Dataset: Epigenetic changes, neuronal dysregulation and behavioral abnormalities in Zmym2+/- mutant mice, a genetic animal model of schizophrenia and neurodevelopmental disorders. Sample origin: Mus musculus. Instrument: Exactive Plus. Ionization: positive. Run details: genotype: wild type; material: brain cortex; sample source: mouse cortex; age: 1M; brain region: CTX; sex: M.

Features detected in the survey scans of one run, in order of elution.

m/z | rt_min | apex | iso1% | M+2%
947.749 | 12.26 | 9.2e4 | 73 | -
926.819 | 12.26 | 3.6e5 | - | -
932.778 | 12.27 | 1.6e5 | - | -
869.759 | 12.30 | 2.2e5 | 58 | -
885.732 | 12.30 | 8.4e4 | - | -
923.749 | 12.31 | 3.4e5 | 63 | 30
916.835 | 12.31 | 3.3e5 | 65 | 25
668.349 | 12.31 | 1.1e5 | - | -
661.592 | 12.32 | 7.9e4 | - | -
873.733 | 12.36 | 6.7e5 | 60 | 22
272.295 | 12.39 | 1.6e5 | - | -
952.836 | 12.41 | 9.2e4 | 83 | -
752.751 | 12.41 | 7.7e4 | 51 | -
880.826 | 12.45 | 3.6e5 | - | -
893.838 | 12.45 | 2.9e5 | - | -
899.748 | 12.45 | 4.3e5 | 65 | 28
892.835 | 12.46 | 5.2e5 | - | -
881.829 | 12.46 | 9.2e4 | - | -
894.842 | 12.47 | 9.9e4 | - | -
329.160 | 12.47 | 1.3e5 | - | -
949.764 | 12.51 | 1.1e5 | 64 | -
942.851 | 12.51 | 8.2e4 | 65 | -
928.835 | 12.52 | 3.2e5 | 74 | 24
933.791 | 12.52 | 2.2e5 | 68 | 22
871.775 | 12.54 | 1.3e5 | 61 | -
925.764 | 12.55 | 1.2e5 | - | -
836.809 | 12.55 | 8.0e4 | 62 | -
675.607 | 12.56 | 1.0e5 | 47 | -
918.851 | 12.56 | 1.3e5 | 64 | -
926.769 | 12.56 | 9.6e4 | 42 | -
904.835 | 12.57 | 4.7e5 | 66 | 24
841.764 | 12.57 | 8.6e4 | 52 | -
909.791 | 12.57 | 3.4e5 | 58 | 24
930.852 | 12.66 | 8.2e4 | 65 | -
290.297 | 12.71 | 1.1e5 | - | -
259.067 | 12.72 | 8.0e4 | - | -
885.791 | 12.74 | 6.3e5 | 62 | 21
894.851 | 12.74 | 3.1e5 | 53 | 20
901.765 | 12.74 | 2.7e5 | 60 | 23
464.375 | 12.76 | 7.9e4 | - | -
332.316 | 12.77 | 1.2e5 | - | -
432.281 | 12.80 | 7.5e4 | - | -
906.851 | 12.84 | 2.6e5 | 68 | 26
927.780 | 12.85 | 8.0e4 | 62 | -
911.806 | 12.85 | 1.8e5 | 57 | -
843.779 | 12.86 | 8.4e4 | 60 | -
838.825 | 12.86 | 7.7e4 | 50 | -
899.807 | 12.94 | 7.7e4 | - | -
932.867 | 12.95 | 7.7e4 | 60 | -
242.212 | 12.98 | 9.7e4 | - | -
364.257 | 12.98 | 2.2e5 | - | -
327.009 | 12.99 | 9.1e4 | - | -
236.084 | 12.99 | 7.5e4 | - | -
394.296 | 13.02 | 2.2e5 | - | -
368.426 | 13.05 | 1.2e5 | - | -
236.084 | 13.05 | 7.7e4 | - | -
236.060 | 13.06 | 8.2e4 | - | -
236.084 | 13.13 | 7.8e4 | - | -
922.880 | 13.14 | 8.1e4 | - | -
365.278 | 13.15 | 9.9e4 | - | -
236.060 | 13.15 | 8.0e4 | - | -
913.822 | 13.15 | 1.5e5 | 63 | -
236.084 | 13.15 | 8.1e4 | - | -
363.254 | 13.16 | 7.5e5 | - | -
908.866 | 13.16 | 1.9e5 | 71 | 23
920.866 | 13.16 | 9.0e4 | - | -
388.255 | 13.16 | 8.3e4 | - | -
244.264 | 13.17 | 3.7e5 | - | -
413.267 | 13.27 | 3.6e5 | - | -
429.241 | 13.27 | 1.9e5 | 22 | -
385.236 | 13.27 | 2.0e5 | - | -
236.061 | 13.27 | 9.1e4 | - | -
393.299 | 13.27 | 9.1e4 | - | -
236.082 | 13.27 | 8.1e4 | - | -
317.325 | 13.28 | 4.9e5 | - | -
353.267 | 13.28 | 3.5e5 | 24 | -
382.302 | 13.28 | 8.8e4 | - | -
243.942 | 13.29 | 1.0e5 | - | -
304.285 | 13.31 | 2.2e5 | - | -
434.276 | 13.33 | 2.8e5 | - | -
402.359 | 13.35 | 1.4e5 | - | -
236.060 | 13.35 | 8.8e4 | - | -
360.325 | 13.36 | 2.1e5 | - | -
236.084 | 13.37 | 9.4e4 | - | -
939.837 | 13.37 | 8.4e4 | - | -
934.882 | 13.38 | 1.1e5 | 71 | -
422.327 | 13.39 | 1.9e5 | 29 | -
369.385 | 13.40 | 1.9e5 | - | -
927.838 | 13.40 | 1.0e5 | 71 | -
236.084 | 13.40 | 1.0e5 | - | -
923.886 | 13.40 | 8.8e4 | - | -
922.882 | 13.42 | 1.4e5 | - | -
425.216 | 13.43 | 3.0e5 | - | -
296.922 | 13.43 | 9.8e4 | - | -
316.954 | 13.44 | 2.3e5 | - | -
438.913 | 13.44 | 9.7e4 | - | -
239.149 | 13.44 | 8.2e4 | - | -
365.106 | 13.44 | 1.2e5 | - | -
324.252 | 13.44 | 9.2e4 | - | -
220.935 | 13.45 | 1.2e5 | - | -
939.815 | 13.45 | 9.6e4 | - | -
923.843 | 13.46 | 3.4e5 | 62 | -
918.887 | 13.46 | 3.2e5 | 64 | 24
932.903 | 13.46 | 1.1e5 | 63 | -
356.910 | 13.46 | 8.5e4 | - | -
236.083 | 13.47 | 8.5e4 | - | -
315.004 | 13.48 | 2.8e5 | - | -
284.994 | 13.49 | 1.6e5 | - | -
239.071 | 13.49 | 8.7e4 | - | -
252.046 | 13.49 | 4.9e5 | - | -
364.909 | 13.49 | 9.2e4 | - | -
304.059 | 13.49 | 8.6e4 | - | -
262.982 | 13.50 | 1.0e5 | - | -
288.923 | 13.51 | 2.6e5 | - | -
245.052 | 13.51 | 8.5e4 | - | -
468.925 | 13.55 | 7.6e4 | - | -
360.980 | 13.56 | 8.7e4 | - | -
381.298 | 13.56 | 3.4e5 | - | -
248.966 | 13.56 | 3.4e5 | - | -
242.949 | 13.56 | 8.7e4 | - | -
378.925 | 13.57 | 8.6e4 | - | -
376.975 | 13.57 | 7.5e4 | - | -
400.937 | 13.58 | 8.5e4 | - | -
948.897 | 13.58 | 8.0e4 | 62 | -
226.952 | 13.59 | 3.7e5 | - | -
346.965 | 13.60 | 2.1e5 | - | -
343.212 | 13.60 | 1.1e5 | - | -
414.953 | 13.60 | 9.3e4 | - | -
380.046 | 13.60 | 8.6e4 | - | -
330.069 | 13.60 | 8.5e4 | - | -
236.084 | 13.60 | 7.7e4 | - | -
310.937 | 13.60 | 1.1e5 | - | -
240.968 | 13.60 | 2.1e5 | - | -
220.167 | 13.60 | 1.1e5 | - | -
234.951 | 13.61 | 3.7e5 | - | -
238.068 | 13.61 | 5.8e5 | - | -
312.058 | 13.61 | 1.7e5 | - | -
370.926 | 13.61 | 1.2e5 | - | -
302.938 | 13.62 | 3.9e5 | - | -
228.934 | 13.62 | 1.2e5 | - | -
236.060 | 13.62 | 9.0e4 | - | -
245.132 | 13.62 | 1.8e5 | - | -
270.978 | 13.63 | 6.4e5 | - | -
298.043 | 13.63 | 1.2e5 | - | -
236.084 | 13.63 | 7.5e4 | - | -
424.898 | 13.64 | 7.5e4 | - | -
941.854 | 13.64 | 8.8e4 | 73 | -
936.898 | 13.64 | 1.4e5 | 70 | 23
278.977 | 13.65 | 1.7e5 | - | -
308.987 | 13.65 | 7.6e4 | - | -
332.949 | 13.66 | 1.9e5 | - | -
434.171 | 13.69 | 1.3e5 | - | -
236.060 | 13.69 | 8.6e4 | - | -
227.040 | 13.69 | 8.5e4 | - | -
264.961 | 13.71 | 1.4e5 | - | -
236.084 | 13.79 | 8.2e4 | - | -
920.904 | 13.85 | 9.4e4 | 62 | -
925.859 | 13.85 | 9.4e4 | 67 | -
950.914 | 13.90 | 8.8e4 | 70 | -
951.874 | 13.95 | 3.7e5 | 67 | 23
960.934 | 13.95 | 1.2e5 | 77 | 25
967.846 | 13.95 | 9.2e4 | 75 | 40
946.919 | 13.96 | 4.1e5 | 66 | 25
331.995 | 14.00 | 8.3e4 | - | -
760.586 | 14.01 | 2.3e5 | 51 | -
734.571 | 14.01 | 1.5e5 | - | -
964.929 | 14.17 | 8.1e4 | - | -
435.346 | 14.17 | 7.6e4 | - | -
760.586 | 14.18 | 2.0e5 | 53 | -
734.570 | 14.18 | 1.1e5 | - | -
379.283 | 14.19 | 7.7e4 | - | -
362.900 | 14.20 | 1.1e5 | - | -
277.922 | 14.20 | 9.7e4 | - | -
407.314 | 14.21 | 7.5e4 | - | -
357.148 | 14.23 | 9.0e4 | - | -
311.127 | 14.23 | 1.4e5 | - | -
385.332 | 14.24 | 9.3e4 | - | -
335.166 | 14.25 | 1.1e5 | - | -
349.182 | 14.26 | 8.7e4 | - | -
285.059 | 14.26 | 8.9e4 | - | -
356.884 | 14.28 | 1.0e5 | - | -
280.103 | 14.29 | 1.7e5 | - | -
460.295 | 14.30 | 9.2e4 | - | -
344.227 | 14.30 | 1.6e5 | - | -
358.242 | 14.30 | 7.5e4 | - | -
468.391 | 14.30 | 9.5e4 | - | -
330.210 | 14.31 | 1.2e5 | - | -
424.364 | 14.34 | 1.2e5 | - | -
380.338 | 14.35 | 9.1e4 | - | -
245.924 | 14.36 | 1.3e5 | - | -
643.529 | 14.36 | 1.0e5 | 39 | -
665.514 | 14.36 | 7.9e4 | 41 | -
263.935 | 14.37 | 8.6e4 | - | -
231.908 | 14.38 | 1.6e5 | - | -
313.912 | 14.38 | 9.8e4 | - | -
272.960 | 14.38 | 1.2e5 | - | -
242.949 | 14.39 | 7.6e5 | 6 | -
256.965 | 14.39 | 1.5e5 | - | -
312.058 | 14.39 | 3.0e5 | - | -
344.876 | 14.39 | 2.1e5 | - | -
258.944 | 14.39 | 1.5e5 | - | -
260.960 | 14.40 | 2.9e5 | - | -
440.896 | 14.40 | 1.1e5 | - | -
375.882 | 14.40 | 8.6e4 | - | -
388.903 | 14.40 | 8.0e4 | - | -
310.937 | 14.40 | 2.2e5 | 9 | -
282.906 | 14.40 | 1.7e5 | - | -
488.850 | 14.40 | 1.4e5 | 10 | -
274.976 | 14.40 | 1.3e5 | - | -
386.923 | 14.40 | 1.3e5 | - | -
502.866 | 14.40 | 1.3e5 | - | -
412.864 | 14.40 | 8.2e4 | - | -
296.921 | 14.41 | 3.2e5 | - | -
372.908 | 14.41 | 2.8e5 | 9 | -
298.043 | 14.41 | 2.5e5 | - | -
246.944 | 14.41 | 2.1e5 | - | -
474.835 | 14.41 | 9.3e4 | - | -
402.919 | 14.41 | 8.7e4 | - | -
358.892 | 14.41 | 3.8e5 | 7 | -
426.880 | 14.41 | 1.4e5 | - | -
246.907 | 14.42 | 8.9e4 | - | -
246.206 | 14.42 | 8.0e4 | 21 | -
252.046 | 14.42 | 2.7e5 | 11 | 11
278.233 | 14.43 | 1.3e5 | - | -
836.546 | 14.46 | 1.8e5 | 50 | 19
